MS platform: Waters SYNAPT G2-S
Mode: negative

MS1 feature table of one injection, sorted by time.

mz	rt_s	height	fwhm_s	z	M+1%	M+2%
321.2106	813	2.2e2	6	-	-	-
835.6165	813	1.9e2	11	-	-	-
672.8570	815	6.5e2	14	-	-	-
924.7258	815	5.6e2	12	-	-	-
333.1363	815	5.4e2	8	-	-	-
552.8637	815	5.1e2	17	-	-	-
835.5733	815	3.7e2	17	-	-	-
935.7307	815	3.6e2	20	-	-	-
808.8305	815	3.6e2	14	-	-	-
630.7953	815	3.4e2	17	-	-	-
478.8469	815	2.9e2	18	-	-	-
292.9866	816	5.4e2	29	-	-	-
740.8414	816	5.4e2	12	-	-	-
279.1619	816	4.7e2	41	-	-	-
562.8067	816	4.1e2	6	-	-	-
398.8878	816	3.8e2	6	-	-	-
267.1435	816	3.4e2	8	-	-	-
410.8619	818	5.4e2	25	-	-	-
800.4912	818	4.6e2	30	-	-	-
187.0967	818	4.4e2	33	-	-	-
854.5157	818	3.8e2	8	-	-	-
194.9740	818	3.5e2	11	-	-	-
341.8685	822	3.9e2	15	-	-	-
268.8713	824	5.9e2	11	-	-	-
200.8795	824	5.2e2	9	-	-	-
145.9407	826	5.2e2	14	-	-	-
468.8240	826	3.7e2	15	-	-	-
235.9084	828	6.4e2	5	-	-	-
256.9543	828	5.0e2	8	-	-	-
450.8448	828	4.2e2	16	-	-	-
470.7930	830	5.1e2	10	-	-	-
162.9827	830	4.0e2	13	-	-	-
232.7629	831	5.7e2	7	-	-	-
247.8943	831	3.2e2	8	-	-	-
196.9225	833	6.6e2	17	-	-	-
335.8611	833	5.4e2	9	-	-	-
537.7453	833	4.8e2	15	-	-	-
365.8824	833	4.6e2	10	-	-	-
538.7792	833	3.4e2	13	-	-	-
430.8038	833	3.3e2	6	-	-	-
161.8845	833	3.1e2	6	-	-	-
292.8675	834	5.0e2	10	-	-	-
411.7894	834	4.9e2	16	-	-	-
371.7977	834	4.8e2	9	-	-	-
476.7987	834	4.1e2	9	-	-	-
622.7287	834	4.0e2	12	-	-	-
525.7632	834	3.6e2	12	-	-	-
459.7700	834	3.3e2	10	-	-	-
259.8706	834	3.1e2	6	-	-	-
519.7775	836	6.3e2	16	-	-	-
523.7745	836	6.1e2	15	-	-	-
486.7851	836	6.0e2	9	-	-	-
472.8334	836	5.7e2	13	-	-	-
164.9280	836	5.6e2	21	-	-	-
508.7453	836	5.3e2	19	-	-	-
338.8364	836	5.2e2	13	-	-	-
388.8719	836	4.9e2	13	-	-	-
534.8016	836	4.7e2	10	-	-	-
574.6853	836	4.7e2	12	-	-	-
576.7354	836	4.1e2	12	-	-	-
552.7219	836	3.6e2	13	-	-	-
447.8148	836	3.1e2	11	-	-	-
322.8249	836	2.6e2	10	-	-	-
609.6978	837	6.5e2	14	-	-	-
667.7036	837	6.5e2	8	-	-	-
396.7886	837	6.4e2	19	-	-	-
334.7853	837	6.2e2	14	-	-	-
389.8084	837	6.2e2	13	-	-	-
443.8301	837	6.2e2	29	-	-	-
290.8861	837	6.1e2	13	-	-	-
338.8416	837	6.0e2	9	-	-	-
625.6732	837	5.6e2	15	-	-	-
538.7469	837	5.4e2	10	-	-	-
159.8860	837	5.1e2	19	-	-	-
482.8123	837	5.0e2	23	-	-	-
451.7911	837	5.0e2	17	-	-	-
422.7912	837	5.0e2	20	-	-	-
260.8627	837	4.9e2	13	-	-	-
412.7626	837	4.7e2	12	-	-	-
459.7610	837	4.7e2	15	-	-	-
132.9045	837	3.9e2	12	-	-	-
490.7699	837	3.9e2	9	-	-	-
285.9070	837	3.8e2	51	-	-	-
641.6711	837	3.5e2	13	-	-	-
523.7222	837	3.4e2	9	-	-	-
592.7272	837	3.4e2	17	-	-	-
547.7320	837	3.4e2	12	-	-	-
568.7195	837	3.3e2	13	-	-	-
670.6751	837	3.1e2	9	-	-	-
152.9790	837	3.0e2	16	-	-	-
206.8491	837	2.6e2	9	-	-	-
440.7562	839	6.5e2	21	-	-	-
182.8964	839	6.3e2	13	-	-	-
420.7883	839	6.3e2	22	-	-	-
583.7436	839	6.3e2	17	-	-	-
170.8709	839	6.2e2	9	-	-	-
498.7802	839	6.0e2	26	-	-	-
190.8730	839	5.4e2	35	-	-	-
528.6848	839	5.2e2	16	-	-	-
593.7034	839	4.7e2	12	-	-	-
